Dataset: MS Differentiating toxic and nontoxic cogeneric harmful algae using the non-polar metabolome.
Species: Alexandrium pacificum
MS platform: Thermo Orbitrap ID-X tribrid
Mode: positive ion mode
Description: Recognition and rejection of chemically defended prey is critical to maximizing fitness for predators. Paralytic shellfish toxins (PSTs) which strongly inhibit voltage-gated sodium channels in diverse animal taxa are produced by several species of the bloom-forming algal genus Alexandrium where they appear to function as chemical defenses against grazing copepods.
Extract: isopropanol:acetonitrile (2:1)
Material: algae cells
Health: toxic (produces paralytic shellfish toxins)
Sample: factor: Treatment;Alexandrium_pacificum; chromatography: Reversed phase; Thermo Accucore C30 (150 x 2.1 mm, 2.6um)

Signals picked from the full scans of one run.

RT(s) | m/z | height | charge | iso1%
198 | 716.546 | 1.1e6 | - | -
198 | 653.441 | 1.1e6 | 1 | 53
198 | 1400.982 | 1.0e6 | 1 | 105
198 | 884.672 | 9.1e5 | 1 | 52
198 | 868.672 | 7.9e5 | 1 | 68
199 | 845.518 | 2.3e6 | 1 | 55
199 | 808.524 | 1.3e6 | 1 | 51
199 | 607.436 | 3.4e6 | 1 | 39
199 | 698.499 | 2.6e6 | 1 | 48
199 | 589.425 | 1.9e6 | 1 | 40
199 | 620.510 | 1.7e6 | 1 | 31
199 | 754.562 | 1.6e6 | 1 | 63
199 | 574.447 | 9.5e5 | 1 | 42
199 | 173.449 | 7.5e5 | - | -
199 | 331.227 | 5.2e5 | - | -
200 | 716.567 | 3.1e6 | 1 | 40
200 | 830.614 | 1.1e6 | 1 | 66
200 | 448.350 | 1.1e6 | - | -
200 | 333.242 | 1.1e6 | - | -
200 | 762.531 | 1.0e6 | 1 | 58
200 | 636.462 | 1.0e6 | 1 | 45
200 | 600.462 | 9.3e5 | 1 | 52
200 | 636.520 | 7.0e5 | 1 | 43
200 | 645.392 | 6.9e5 | - | -
200 | 804.598 | 9.5e5 | 1 | 56
200 | 366.373 | 8.9e5 | 1 | 24
200 | 1235.846 | 8.7e5 | 1 | 115
200 | 547.472 | 6.8e5 | - | -
200 | 466.518 | 5.3e5 | - | -
201 | 736.513 | 3.3e6 | 1 | 41
201 | 640.515 | 2.7e6 | 1 | 45
201 | 823.568 | 6.0e5 | 1 | 70
201 | 719.486 | 5.6e5 | 1 | 44
201 | 713.576 | 5.2e5 | - | -
201 | 447.347 | 3.8e6 | - | -
201 | 816.562 | 2.6e6 | 1 | 50
201 | 492.405 | 2.5e6 | 1 | 35
201 | 534.452 | 2.0e6 | 1 | 36
201 | 740.531 | 1.3e6 | 1 | 44
201 | 645.470 | 1.1e6 | 1 | 46
201 | 548.467 | 1.1e6 | 1 | 33
201 | 436.342 | 7.1e5 | - | -
202 | 903.667 | 3.3e6 | 1 | 57
202 | 668.546 | 1.2e6 | 1 | 41
202 | 469.329 | 1.0e6 | 1 | 32
202 | 821.517 | 6.1e5 | - | -
202 | 590.445 | 2.5e6 | 1 | 35
202 | 824.646 | 1.4e6 | 1 | 56
202 | 684.541 | 1.4e6 | 1 | 39
202 | 712.572 | 1.3e6 | - | -
202 | 754.619 | 1.3e6 | 1 | 64
203 | 689.496 | 5.8e5 | 1 | 43
204 | 806.541 | 3.7e6 | 1 | 48
204 | 768.635 | 9.1e5 | 1 | 64
204 | 843.755 | 3.7e6 | 1 | 60
204 | 442.473 | 3.1e6 | 1 | 28
204 | 865.579 | 2.4e6 | - | -
204 | 865.737 | 8.6e5 | 1 | 67
204 | 624.520 | 6.6e5 | - | -
205 | 815.805 | 2.2e6 | 1 | 47
205 | 1212.213 | 8.2e5 | 1 | 83
205 | 419.397 | 3.2e6 | 1 | 24
205 | 441.453 | 2.2e6 | 1 | 24
205 | 470.504 | 2.1e6 | 1 | 36
205 | 859.539 | 1.3e6 | 1 | 46
205 | 880.928 | 1.2e6 | 1 | 55
205 | 787.693 | 1.1e6 | 1 | 54
205 | 589.483 | 9.0e5 | - | -
205 | 629.475 | 8.9e5 | 1 | 45
205 | 652.551 | 7.6e5 | 1 | 47
205 | 574.447 | 6.7e5 | - | -
205 | 419.352 | 6.6e5 | 1 | 44
205 | 698.536 | 6.3e5 | 1 | 54
205 | 512.551 | 6.0e5 | 1 | 40
205 | 703.491 | 5.3e5 | 1 | 70
206 | 616.461 | 1.9e6 | 1 | 47
206 | 576.483 | 7.4e5 | 1 | 33
206 | 726.567 | 5.3e5 | - | -
207 | 762.565 | 7.6e5 | 1 | 48
207 | 748.572 | 6.7e5 | - | -
207 | 628.551 | 1.4e6 | 1 | 42
207 | 547.472 | 1.2e6 | 1 | 27
207 | 1256.736 | 7.5e5 | 1 | 70
207 | 871.533 | 6.9e5 | 1 | 55
207 | 954.703 | 6.3e5 | 1 | 64
207 | 889.511 | 6.1e5 | - | -
207 | 627.460 | 5.8e5 | 1 | 44
208 | 866.578 | 3.7e6 | 1 | 55
208 | 853.579 | 3.4e6 | - | -
208 | 631.433 | 2.3e6 | 1 | 36
208 | 780.620 | 1.9e6 | 1 | 52
208 | 603.460 | 1.5e6 | 1 | 40
208 | 650.535 | 1.2e6 | 1 | 45
208 | 600.520 | 7.9e5 | 1 | 50
209 | 654.509 | 3.0e6 | 1 | 52
209 | 824.604 | 2.5e6 | 1 | 53
209 | 668.583 | 1.0e6 | 1 | 47
209 | 760.572 | 9.5e5 | 1 | 63
209 | 695.486 | 6.5e5 | 1 | 39
209 | 842.578 | 6.0e5 | - | -
209 | 605.477 | 1.6e6 | 1 | 41
209 | 609.451 | 1.4e6 | 1 | 45
209 | 648.520 | 9.3e5 | 1 | 38
209 | 698.557 | 8.6e5 | 1 | 49
209 | 587.467 | 5.8e5 | - | -
209 | 682.598 | 5.3e5 | 1 | 46
209 | 333.242 | 5.1e5 | - | -
210 | 598.504 | 4.4e6 | 1 | 40
210 | 638.478 | 3.4e6 | 1 | 41
210 | 581.478 | 3.2e6 | 1 | 40
210 | 744.520 | 2.2e6 | 1 | 68
210 | 899.672 | 1.9e6 | 1 | 60
210 | 655.433 | 1.7e6 | 1 | 50
210 | 633.451 | 1.6e6 | 1 | 49
210 | 563.467 | 1.5e6 | 1 | 39
210 | 876.656 | 6.0e5 | 1 | 48
210 | 837.584 | 2.4e6 | 1 | 69
210 | 1585.067 | 2.1e6 | 1 | 109
210 | 1551.014 | 2.1e6 | 1 | 81
210 | 718.562 | 2.0e6 | 1 | 36
210 | 627.539 | 1.4e6 | 1 | 26
210 | 1568.040 | 1.2e6 | 1 | 71
210 | 858.645 | 1.0e6 | - | -
210 | 812.556 | 1.0e6 | 1 | 56
210 | 615.441 | 9.8e5 | 1 | 39
210 | 800.604 | 8.8e5 | - | -
210 | 1416.968 | 7.4e5 | 1 | 89
210 | 1585.569 | 7.0e5 | 1 | 77
210 | 677.489 | 6.4e5 | - | -
210 | 703.511 | 5.2e5 | 1 | 56
211 | 572.467 | 2.3e6 | 1 | 48
211 | 854.602 | 6.3e5 | 1 | 45
211 | 662.478 | 5.4e5 | 1 | 58
211 | 766.547 | 3.0e6 | 1 | 41
211 | 789.479 | 2.6e6 | 1 | 39
211 | 835.568 | 2.1e6 | 1 | 49
211 | 716.546 | 2.0e6 | 1 | 50
211 | 798.588 | 1.9e6 | 1 | 57
211 | 812.604 | 1.3e6 | 1 | 68
211 | 646.504 | 1.1e6 | 1 | 41
211 | 313.274 | 6.6e5 | - | -
211 | 938.708 | 6.1e5 | - | -
212 | 792.562 | 1.4e6 | 1 | 50
212 | 744.578 | 6.1e5 | 1 | 47
212 | 648.520 | 5.1e5 | - | -
212 | 674.536 | 1.9e6 | 1 | 47
212 | 879.594 | 6.0e5 | - | -
212 | 461.363 | 6.0e5 | 1 | 29
212 | 639.498 | 5.9e5 | - | -
212 | 724.513 | 5.8e5 | - | -
213 | 811.544 | 2.0e6 | 1 | 65
213 | 930.615 | 1.1e6 | 1 | 60
213 | 667.562 | 9.8e5 | - | -
213 | 702.567 | 9.4e5 | 1 | 40
213 | 588.462 | 8.3e5 | - | -
213 | 686.557 | 5.8e5 | - | -
213 | 644.488 | 5.3e5 | 1 | 59
214 | 1099.639 | 7.7e5 | - | -
215 | 842.578 | 8.4e5 | - | -
215 | 762.528 | 2.3e6 | 1 | 35
215 | 736.593 | 1.2e6 | 1 | 54
215 | 813.608 | 1.1e6 | - | -
215 | 956.631 | 9.9e5 | - | -
215 | 808.049 | 7.8e5 | - | -
215 | 770.593 | 6.6e5 | - | -
216 | 750.528 | 1.7e6 | 1 | 44
216 | 576.463 | 1.0e6 | - | -
216 | 614.478 | 9.7e5 | - | -
216 | 821.270 | 9.5e5 | - | -
216 | 608.489 | 5.6e5 | - | -
216 | 173.448 | 1.9e6 | - | -
217 | 900.560 | 3.3e6 | 1 | 68
217 | 654.509 | 2.5e6 | 1 | 48
217 | 609.452 | 1.2e6 | - | -
217 | 610.455 | 9.8e5 | - | -
217 | 591.441 | 7.1e5 | - | -
217 | 850.587 | 6.7e5 | - | -
217 | 631.433 | 2.9e6 | 1 | 45
217 | 672.520 | 1.0e6 | 1 | 54
217 | 335.258 | 8.7e5 | - | -
218 | 840.635 | 4.6e6 | 1 | 53
218 | 700.551 | 1.4e6 | 1 | 65
218 | 655.493 | 7.3e5 | 1 | 47
218 | 602.478 | 6.2e5 | 1 | 33
218 | 747.502 | 1.9e6 | 1 | 37
218 | 758.614 | 1.3e6 | 1 | 49
218 | 632.528 | 8.2e5 | 1 | 49
218 | 728.583 | 6.7e5 | - | -
218 | 677.475 | 5.2e5 | - | -
219 | 748.549 | 2.5e6 | 1 | 53
219 | 604.461 | 1.9e6 | 1 | 36
219 | 889.576 | 1.7e6 | 1 | 66
219 | 576.466 | 1.7e6 | 1 | 39
219 | 618.513 | 1.6e6 | 1 | 41
219 | 1495.085 | 1.2e6 | 1 | 86
219 | 849.584 | 6.9e5 | - | -
219 | 553.390 | 6.9e5 | - | -
219 | 591.498 | 5.4e5 | - | -
220 | 698.499 | 1.6e6 | 1 | 40
220 | 347.222 | 5.2e5 | - | -
